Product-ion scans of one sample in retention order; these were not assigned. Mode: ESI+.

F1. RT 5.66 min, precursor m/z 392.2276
Major: [99.0246, 113.0694, 157.0956, 357.2011, 373.3910, 374.2927, 375.1638]
Moderate: [97.0594, 109.1119, 115.1529, 123.0530, 141.1493, 148.9969, 262.2720, 329.1991, 332.2462, 334.2926, 341.2832]

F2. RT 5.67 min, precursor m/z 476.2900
Major: [459.2699]
Moderate: [98.9929, 113.0091, 123.0866, 157.0949, 346.2123, 399.3177, 419.2328, 420.2439, 441.2391, 457.4772, 458.4567]
Minor: [109.1106, 111.1192, 169.0833, 214.8972, 329.2143, 401.2021]

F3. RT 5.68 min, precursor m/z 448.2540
Major: [169.0977, 318.2073, 413.2362, 430.4565, 431.2643]
Moderate: [97.0973, 99.0595, 109.1416, 111.1010, 113.0564, 123.0482, 141.0798, 157.1657, 204.1178, 371.2745, 381.3602, 385.2942, 403.3352]

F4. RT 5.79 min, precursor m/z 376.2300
Major: [99.0611, 157.1082, 341.2333, 358.4412, 359.2191]
Moderate: [97.0968, 113.0777, 115.1458, 123.0950, 299.2198, 316.2410, 331.2386, 357.3226]
Minor: [109.0959, 127.0605, 154.9748, 169.2189, 171.1745]

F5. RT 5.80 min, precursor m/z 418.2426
Major: [363.1813, 401.2665, 402.3469]
Moderate: [123.1370, 265.1402, 275.1810, 331.4123, 342.2032, 345.3953, 359.3619, 361.2421, 373.3751, 375.3716, 383.3451, 384.2110]
Minor: [317.3549, 319.2933, 391.4147]

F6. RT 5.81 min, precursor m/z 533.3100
Major: [403.1898, 473.3517, 515.4219, 516.3624, 524.7939]
Moderate: [343.1776, 413.3085, 433.2339, 445.4470, 457.4352, 459.3939, 471.3905, 475.2833, 487.5010, 489.2325, 497.4605, 498.3399, 514.5926]

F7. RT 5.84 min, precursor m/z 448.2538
Major: [169.0948, 318.2263, 413.3342, 430.3635, 431.3030]
Moderate: [97.0492, 99.0906, 109.1322, 111.0885, 113.1058, 114.9880, 123.0987, 125.0623, 141.1443, 157.1262, 204.0876, 371.1823, 403.3262]

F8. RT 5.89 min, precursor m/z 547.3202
Major: [417.1519, 528.7187, 529.4102, 530.3346]
Moderate: [335.3273, 361.2766, 427.1293, 447.3826, 459.2378, 485.4096, 487.1238, 489.2758, 501.4042, 503.3019, 511.3536, 512.2766, 538.2558, 539.0372]

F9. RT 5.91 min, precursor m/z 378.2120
Major: [97.0853, 99.0575, 101.0770, 111.1052, 113.1262, 115.0825, 123.1018, 141.0663, 157.1589, 248.2011, 343.2873, 360.3416, 361.2939]
Moderate: [125.1226, 155.1560, 290.1484, 334.3795, 342.2593]

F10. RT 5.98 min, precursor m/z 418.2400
Major: [383.1983, 400.4407, 401.2430]
Moderate: [97.0546, 99.0545, 101.0990, 113.1203, 123.0408, 169.0868, 341.1692, 355.1968, 358.2069, 399.2411]
Minor: [111.0560, 157.1622, 288.2159, 367.2212, 372.7689]

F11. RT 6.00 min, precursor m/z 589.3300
Major: [459.3481, 501.4098, 529.3734, 571.3727, 572.4769]
Moderate: [327.2715, 357.3295, 383.1721, 385.3274, 403.3592, 469.3423, 513.4846, 527.4891, 531.3647, 545.5212, 553.3862, 554.4022, 557.4976]

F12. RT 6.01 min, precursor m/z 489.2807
Major: [471.2674, 472.2579, 480.7385]
Moderate: [181.1359, 283.0891, 359.1513, 369.2784, 389.2473, 401.2707, 412.2702, 415.1955, 429.3089, 431.2510, 443.2874, 445.3576, 453.2799, 454.2856]
Minor: [295.1435]

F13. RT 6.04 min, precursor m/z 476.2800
Major: [420.2292, 458.4473, 459.2471]
Moderate: [113.0004, 123.0779, 157.1234, 346.2485, 399.2400, 419.3761, 441.2420, 457.3651]
Minor: [99.0797, 111.1393, 169.1595, 215.1711, 401.0919, 416.3257, 425.2181]

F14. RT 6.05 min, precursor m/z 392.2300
Major: [97.0737, 99.0837, 113.0839, 157.1157, 357.2587, 373.4260, 374.2733, 375.1413]
Moderate: [101.1122, 111.1038, 115.0501, 123.1103, 127.1190, 149.1302, 262.1531, 332.2330, 341.2576, 356.2745]

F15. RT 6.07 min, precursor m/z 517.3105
Major: [387.2238, 459.2353, 482.2567, 499.3925, 500.3284]
Moderate: [123.0879, 255.1426, 300.2438, 327.1761, 329.1096, 397.1876, 429.3299, 441.2356, 443.2485, 457.3510, 473.4290, 481.3141, 498.5235]

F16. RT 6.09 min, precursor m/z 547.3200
Major: [529.4489, 530.3979]
Moderate: [417.2322, 427.2227, 459.3112, 473.2890, 485.5554, 487.3540, 489.3366, 501.5199, 503.4133, 511.4488, 512.3415, 528.5842, 538.1905]
Minor: [357.1955, 415.3024, 443.4399]

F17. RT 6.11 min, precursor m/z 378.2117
Major: [99.0725, 111.1001, 113.0265, 115.1191, 141.1522, 142.0900, 157.0051, 248.0739, 360.2858, 361.1740]
Moderate: [85.1014, 95.1063, 123.0611, 139.1060, 231.1928, 290.2120, 336.0717, 343.2014]

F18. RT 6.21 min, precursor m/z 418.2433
Major: [363.2823, 401.3199, 402.2405]
Moderate: [123.1033, 275.2544, 359.3235, 361.2378, 373.3788, 375.2903, 383.3217, 384.2426, 400.4212]
Minor: [265.1080, 289.2244, 293.2480, 299.2600, 305.2485, 345.1557]

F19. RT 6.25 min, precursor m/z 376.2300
Major: [157.1814, 341.3157, 358.3513, 359.2393]
Moderate: [97.0890, 109.0852, 113.0780, 115.0605, 123.1030, 125.0651, 169.1607, 181.2204, 299.2249, 316.2470, 357.4253]
Minor: [127.1446, 137.1134, 271.2455]

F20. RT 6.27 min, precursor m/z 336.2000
Major: [318.2346, 319.2254]
Moderate: [97.1043, 101.0533, 109.1227, 111.0519, 113.1354, 115.1033, 123.1080, 157.1961, 222.2282, 248.2856, 276.2030, 278.2008, 290.2453, 294.2217, 300.3129, 301.1967]

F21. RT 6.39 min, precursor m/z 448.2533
Major: [99.0678, 115.1560, 169.0872, 318.2292, 403.2770, 413.3537, 429.3906, 430.4774, 431.2798]
Moderate: [97.0919, 109.0827, 111.1474, 113.0659, 123.1049, 157.0753, 204.1898, 290.1655, 371.1927]

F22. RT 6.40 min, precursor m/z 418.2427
Major: [363.1595, 401.2916, 402.2497]
Moderate: [123.0500, 275.2256, 331.2529, 359.2605, 361.2799, 373.2028, 375.3348, 377.3525, 383.3647, 384.2834]
Minor: [207.1863, 279.2112, 289.2412, 319.2443, 342.2473]

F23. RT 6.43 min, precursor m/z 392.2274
Major: [99.0703, 113.0587, 357.1732, 373.3420, 374.3351, 375.2183]
Moderate: [97.0556, 111.0674, 123.0987, 127.0814, 149.0410, 157.1415, 262.2202, 279.2843, 280.3112, 329.0688, 334.3122, 356.1624]

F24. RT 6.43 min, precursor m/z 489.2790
Major: [95.0848, 99.0441, 109.1017, 123.0412, 123.0802, 123.1172, 133.0864, 137.1315, 169.0873, 178.1995, 181.0838, 197.0777, 209.0784, 286.1292, 363.0221, 401.3070, 471.3474, 471.3813]

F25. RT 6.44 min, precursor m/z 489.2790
Major: [401.3855, 471.3908, 472.3083, 480.8096]
Moderate: [255.2264, 299.2746, 359.2789, 389.1838, 415.2753, 429.2162, 431.3676, 443.3640, 445.3708, 454.3357, 470.4319]
Minor: [345.2603, 369.2511, 375.1979]

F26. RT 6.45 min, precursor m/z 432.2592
Major: [415.2762, 416.2338]
Moderate: [123.0477, 141.1499, 303.1880, 320.9789, 322.9898, 371.3802, 373.1733, 375.3224, 387.4406, 389.3526, 397.2969, 398.2883]
Minor: [127.1063, 275.2288, 293.1565, 345.2503]

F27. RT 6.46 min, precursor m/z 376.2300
Major: [99.0445, 157.0874, 341.1672, 358.4136, 359.2415]
Moderate: [97.1084, 101.1323, 111.0527, 113.0611, 115.0477, 123.0991, 141.1062, 169.0819, 299.1526, 316.2262, 357.3815]
Minor: [229.0479, 325.2004]

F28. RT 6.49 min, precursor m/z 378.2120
Major: [99.0115, 101.0577, 111.1528, 112.9751, 115.0783, 123.0791, 140.9863, 157.1152, 248.2978, 360.3195, 361.2753]
Moderate: [85.1031, 139.1289, 159.1117, 195.2277, 327.3150, 343.2353, 359.3055]

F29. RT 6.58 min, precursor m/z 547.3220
Major: [529.4604, 530.3865]
Moderate: [417.4375, 427.3329, 459.3016, 471.3910, 473.3868, 485.4436, 487.4378, 489.4141, 501.5439, 503.4785, 511.4160, 512.2950, 528.5126, 538.5059]
Minor: [343.1705, 416.7944]

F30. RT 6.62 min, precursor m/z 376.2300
Major: [99.0622, 157.0368, 341.1996, 359.2019]
Moderate: [97.0865, 115.1205, 123.1387, 169.1315, 171.0610, 299.2246, 316.2045, 340.3228]
Minor: [109.0844, 229.1829, 246.1913, 257.2831, 301.2191, 313.2562]

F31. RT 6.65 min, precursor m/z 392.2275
Major: [99.0297, 157.0559, 357.2382, 373.3224, 374.3239, 375.1846]
Moderate: [97.1000, 101.1213, 109.0930, 111.1329, 113.0462, 115.0456, 123.0687, 149.0929, 280.2298, 304.2377, 332.1854, 356.2741]

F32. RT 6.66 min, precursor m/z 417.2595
Major: [383.1392, 400.2080, 401.2504]
Moderate: [99.1227, 111.0955, 123.1111, 157.0539, 341.1460, 358.3359]
Minor: [109.1491, 139.1767, 141.0831, 171.1757, 326.8989, 343.2249, 355.3245, 360.3987, 367.1667]

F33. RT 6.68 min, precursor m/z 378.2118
Major: [97.1320, 98.9955, 101.0621, 111.1076, 113.0129, 114.9962, 123.1511, 141.0283, 157.0421, 248.1595, 360.3386, 361.2021]
Moderate: [137.1012, 142.1205, 195.0845, 342.2916, 343.2291, 359.3419]

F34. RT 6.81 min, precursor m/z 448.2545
Major: [141.0311, 169.1474, 290.1263, 318.1956, 413.3059, 430.3305, 431.2448]
Moderate: [97.0774, 99.1087, 109.0454, 113.0403, 115.1501, 123.1046, 125.0470, 157.0297, 289.1961, 403.3613, 429.3417]

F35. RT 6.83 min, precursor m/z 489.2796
Major: [109.1008, 123.0417, 123.0807, 123.1164, 133.0863, 135.1168, 137.0574, 177.1611, 181.0838, 197.0775, 211.0942, 255.1193, 283.1151, 401.3391, 427.3056, 429.3175, 443.3896, 471.3471]

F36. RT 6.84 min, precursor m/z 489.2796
Major: [471.3972, 472.3025, 480.8184]
Moderate: [357.1812, 359.1908, 369.3290, 375.1749, 389.3130, 401.3082, 427.3423, 429.4162, 431.3596, 433.3077, 443.5125, 445.3452, 453.4242, 470.5555, 477.9568]

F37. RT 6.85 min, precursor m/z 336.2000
Major: [318.2604, 319.1928]
Moderate: [111.0629, 115.1546, 123.1033, 164.1733, 204.2083, 222.2282, 248.1714, 276.2641, 290.2999, 294.3030, 300.2693, 301.2119]
Minor: [101.1148, 190.2174, 218.2278, 292.1927]

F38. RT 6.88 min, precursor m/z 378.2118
Major: [97.0616, 99.0795, 101.0789, 113.1472, 115.1336, 123.1181, 141.1734, 157.0954, 248.1747, 359.3062, 360.4151, 361.3298]
Moderate: [111.1224, 131.0910, 231.1996, 318.3152, 334.2130, 343.2603]

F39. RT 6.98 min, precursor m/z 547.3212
Major: [529.4341, 530.3913]
Moderate: [415.3118, 417.2696, 459.3101, 473.2687, 485.4309, 487.4052, 489.3994, 501.3894, 503.4435, 511.4253, 512.3298, 528.4913]
Minor: [401.2068, 443.3431, 447.2962, 538.2819]

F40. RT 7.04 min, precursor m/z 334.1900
Major: [99.0948, 101.0518, 113.1097, 149.0476, 169.1577, 171.1160, 316.1418, 317.2264]
Moderate: [109.0760, 115.0995, 123.1258, 157.0616, 167.0887, 215.1599, 257.1415, 274.1724, 276.0284, 298.9692]

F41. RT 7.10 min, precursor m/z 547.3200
Major: [529.4108, 530.3658]
Moderate: [417.2372, 459.3739, 485.4176, 487.3910, 489.2918, 501.3455, 503.4185, 511.2876, 512.3731, 528.5692, 538.1602]
Minor: [359.2049, 375.2125, 377.3094, 386.9622, 415.2104]

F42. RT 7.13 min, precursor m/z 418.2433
Major: [363.1509, 401.3188]
Moderate: [123.1574, 275.0657, 307.1377, 331.2924, 359.1395, 361.3040, 373.2691, 375.2794, 383.3485, 400.4633, 402.2898]
Minor: [127.0931, 293.1544, 357.3355, 391.2895, 410.7356]

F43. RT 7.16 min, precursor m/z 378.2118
Major: [99.1109, 111.0904, 113.1324, 115.0701, 123.1241, 141.0481, 157.1405, 248.2740, 360.4109, 361.3297]
Moderate: [137.1669, 139.1257, 142.0918, 155.1260, 318.3009, 320.1909, 343.1765, 359.4201]

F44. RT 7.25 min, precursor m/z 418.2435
Major: [363.1388, 401.3759, 402.2791]
Moderate: [275.2144, 305.2520, 331.3757, 359.2855, 361.3328, 373.3882, 375.4226, 383.3700, 391.3511]
Minor: [109.1476, 151.1761, 191.1812, 263.2177, 265.2801, 289.3415]

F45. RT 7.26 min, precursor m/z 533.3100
Major: [473.3950, 515.3521, 516.3267, 524.9843]
Moderate: [255.2347, 403.2484, 413.1961, 419.2959, 433.4868, 445.4012, 459.4093, 471.5562, 475.4594, 487.3263, 489.5794, 497.4265, 498.3399, 521.8244]

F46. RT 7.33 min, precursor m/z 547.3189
Major: [529.4303, 530.3262]
Moderate: [417.2416, 459.3103, 473.2687, 485.4971, 487.3046, 489.1178, 501.3226, 503.3853, 512.3080, 528.7313, 538.8474]
Minor: [359.2415, 427.2554, 443.3545, 447.3940, 471.3935]

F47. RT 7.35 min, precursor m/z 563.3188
Major: [503.4458, 544.6442, 545.4656, 546.4028]
Moderate: [349.2214, 363.3225, 433.2936, 443.2686, 459.3250, 461.4599, 463.4124, 475.2879, 501.4492, 505.3468, 517.4036, 519.4418, 527.4006, 528.4254]

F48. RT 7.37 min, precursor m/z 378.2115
Major: [97.1183, 99.1018, 101.0630, 111.0135, 113.0741, 115.1142, 123.1358, 141.1537, 157.1025, 248.2638, 318.2722, 343.3156, 360.3184, 361.2495]
Moderate: [131.1283, 159.1404, 195.2209, 332.2959]

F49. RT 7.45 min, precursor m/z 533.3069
Major: [95.0857, 97.0646, 99.0436, 109.1010, 112.0842, 123.0417, 123.0797, 123.1165, 133.0858, 137.0575, 137.0961, 181.0841, 197.0789, 255.1193, 471.3901, 471.4124, 473.3608, 515.4135]

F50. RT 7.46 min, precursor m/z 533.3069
Major: [473.3489, 515.4192, 516.3997, 525.0106]
Moderate: [327.2325, 343.1913, 403.2645, 413.2389, 419.3702, 433.3513, 445.4142, 471.5007, 475.4800, 487.5177, 489.2623, 497.3070, 498.3787, 514.4905]

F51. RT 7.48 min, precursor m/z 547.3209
Major: [459.2350, 529.3999, 530.3163]
Moderate: [417.1462, 427.2285, 433.3318, 445.2979, 485.4891, 487.2941, 489.1428, 501.4496, 503.4005, 511.3446, 512.3609, 528.5321]
Minor: [431.3780, 471.3269, 538.5958]

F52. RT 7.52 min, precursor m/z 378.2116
Major: [99.0618, 111.0965, 113.1106, 115.0435, 123.1096, 141.1059, 157.0150, 248.1281, 318.3067, 360.2708, 361.1939]
Moderate: [85.0563, 101.0566, 109.0956, 196.1828, 289.3121, 290.2734, 343.1554]

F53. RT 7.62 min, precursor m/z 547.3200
Major: [529.3014, 530.3630]
Moderate: [269.1557, 417.2166, 459.4048, 471.3257, 473.3443, 485.4301, 487.3916, 489.3569, 501.3883, 503.3230, 511.4342, 512.3312, 538.6255]
Minor: [345.0226, 415.2805, 447.3879]

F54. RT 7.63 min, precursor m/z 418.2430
Major: [363.2039, 401.3547, 402.2305]
Moderate: [123.0844, 275.1663, 305.1657, 331.2699, 357.3271, 359.1895, 361.3289, 373.3320, 375.3867, 383.3728, 384.3542, 400.1816]
Minor: [109.1118, 149.0725, 377.4173]

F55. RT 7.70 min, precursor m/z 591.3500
Major: [461.2956, 531.4745, 533.2711, 573.4001, 574.4840]
Moderate: [403.3804, 471.2824, 477.4486, 491.3332, 503.4092, 515.4531, 517.3102, 529.5261, 545.4478, 547.1523, 555.3766, 556.3876, 582.7908]

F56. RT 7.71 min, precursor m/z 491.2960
Major: [362.2494, 432.3557, 457.3606, 473.4281, 474.3871, 475.2928]
Moderate: [113.0498, 115.0319, 123.0845, 319.1487, 403.4230, 404.4792, 415.2744, 429.3798, 431.4222, 447.4294, 456.3647, 483.6545]

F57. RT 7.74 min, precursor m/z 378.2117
Major: [97.0583, 99.0836, 101.0246, 111.0307, 113.0116, 115.0533, 123.1294, 141.1664, 157.1105, 248.2100, 318.0147, 360.3320, 361.2635]
Moderate: [125.1261, 142.1619, 195.1506, 332.1171, 343.1627]

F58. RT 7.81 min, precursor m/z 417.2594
Major: [95.0849, 97.0640, 109.1011, 121.1007, 123.0420, 123.0789, 123.1166, 149.1330, 163.1449, 181.0810, 227.0912, 255.1207, 283.2625, 329.1545, 335.8563, 358.8432, 398.2475, 399.3274]

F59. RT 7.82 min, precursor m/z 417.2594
Major: [399.2511, 400.2425]
Moderate: [123.1251, 287.1683, 297.2557, 329.1880, 342.9281, 357.3105, 359.2156, 371.2881, 381.1855, 382.2323, 389.4017]
Minor: [111.1163, 205.2225, 283.1672, 285.2307, 313.1633]

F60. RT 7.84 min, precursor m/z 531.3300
Major: [401.2233, 443.1869, 471.3492, 473.3746, 496.3392, 513.4086, 514.3541]
Moderate: [341.2119, 343.1760, 345.1963, 399.1830, 411.1862, 457.3701, 485.4060, 486.5069, 487.4358, 495.4681, 512.6982]

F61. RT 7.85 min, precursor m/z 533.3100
Major: [515.3241, 516.3394, 524.8632]
Moderate: [255.1343, 345.2448, 403.2544, 413.2878, 433.4151, 445.2489, 459.3634, 471.3275, 473.1649, 475.3369, 487.4154, 489.3773, 497.4360, 498.3953, 521.9315]

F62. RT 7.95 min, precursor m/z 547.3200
Major: [487.3438, 529.4261, 530.3646]
Moderate: [417.2167, 427.3460, 433.3274, 459.3715, 485.3896, 489.4217, 501.4478, 503.5047, 511.5325, 512.3604, 528.5517, 538.8149]
Minor: [443.3226, 447.4143, 473.3684]

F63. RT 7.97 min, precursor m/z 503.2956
Major: [95.0851, 109.1008, 113.0598, 123.0423, 123.0805, 133.0858, 181.0835, 195.1004, 255.1202, 264.2701, 311.1837, 371.2041, 503.2899]
Moderate: [99.0434, 109.0648, 151.1485, 209.0782, 287.0971]

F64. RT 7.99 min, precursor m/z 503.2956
Major: [485.4172, 486.3421]
Moderate: [123.0602, 255.2347, 319.2467, 371.2450, 373.1875, 383.2441, 415.1792, 443.3172, 445.3951, 457.4107, 459.3927, 467.4071, 468.3716, 484.7357, 494.5891]
Minor: [311.1958]

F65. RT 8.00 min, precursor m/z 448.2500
Major: [99.0419, 141.0556, 169.1625, 289.2179, 290.1579, 318.2774, 430.3728, 431.2157]
Moderate: [113.0201, 115.1317, 123.1045, 157.1071, 371.1047, 403.2776, 412.7365, 413.3576, 429.3818, 439.7476]

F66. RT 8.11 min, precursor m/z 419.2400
Major: [401.2664, 402.2509]
Moderate: [275.1579, 331.2934, 359.3080, 361.2060, 363.3139, 373.3737, 383.3148]
Minor: [123.1033, 319.1096, 345.2761, 377.3006, 384.3004, 391.3961]

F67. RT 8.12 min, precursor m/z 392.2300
Major: [97.0637, 99.0889, 113.0536, 148.9839, 157.0784, 280.1990, 357.1770, 374.3266, 375.2186]
Moderate: [111.1329, 115.0862, 123.0588, 131.1627, 169.1681, 262.2268, 279.2551, 329.2369, 355.7371]

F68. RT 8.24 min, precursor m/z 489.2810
Major: [471.3389, 472.2713, 480.8756]
Moderate: [255.1686, 283.1863, 357.3205, 359.2682, 401.1953, 412.3033, 427.3628, 429.3823, 431.1989, 433.2963, 443.1566, 445.2426, 453.3954, 454.3480, 470.3674]

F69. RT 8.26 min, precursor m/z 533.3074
Major: [403.3487, 473.2488, 475.3333, 515.4541, 516.3529, 524.7901]
Moderate: [343.2646, 413.2677, 419.3404, 445.4779, 456.3145, 457.3030, 459.3023, 487.4322, 489.4311, 497.4364, 498.3839, 514.4493]

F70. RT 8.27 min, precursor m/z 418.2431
Major: [401.2109, 402.2077]
Moderate: [123.1482, 275.1288, 293.2235, 331.2057, 359.2445, 361.1806, 363.1508, 373.2438, 383.2781]
Minor: [207.1947, 277.1255, 285.1807, 305.2575, 319.0367, 345.1724, 357.3907]

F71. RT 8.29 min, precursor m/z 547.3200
Major: [417.2654, 529.4711, 530.4532]
Moderate: [245.2363, 255.0881, 357.2858, 427.2364, 433.3329, 447.3882, 459.4208, 485.4421, 487.3478, 489.3068, 501.4382, 503.4351, 511.4234, 512.3034, 528.6762]

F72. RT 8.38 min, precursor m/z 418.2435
Major: [363.2449, 401.3321, 402.2177]
Moderate: [123.1385, 275.1952, 291.2852, 331.2174, 342.2551, 359.2865, 361.3366, 375.2806, 383.3212, 384.2749, 400.3354]
Minor: [99.1236, 149.0818, 293.1807, 345.3625]

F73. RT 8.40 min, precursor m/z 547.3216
Major: [417.2450, 528.8168, 529.4632, 530.3496]
Moderate: [361.1469, 415.2969, 433.3433, 443.3694, 447.3206, 459.2555, 471.2894, 485.4084, 487.4097, 489.3709, 503.3250, 511.3477, 512.2516, 538.4056]

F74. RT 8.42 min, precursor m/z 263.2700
Major: [132.0925, 245.1580]
Minor: [123.1458, 217.1572]

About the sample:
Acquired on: LTQ Velos ETD
Study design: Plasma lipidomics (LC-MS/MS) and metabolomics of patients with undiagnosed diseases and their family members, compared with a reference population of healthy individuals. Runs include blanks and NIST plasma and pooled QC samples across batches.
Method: LC-MS/MS lipidomics, positive mode
Run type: blank
Dataset: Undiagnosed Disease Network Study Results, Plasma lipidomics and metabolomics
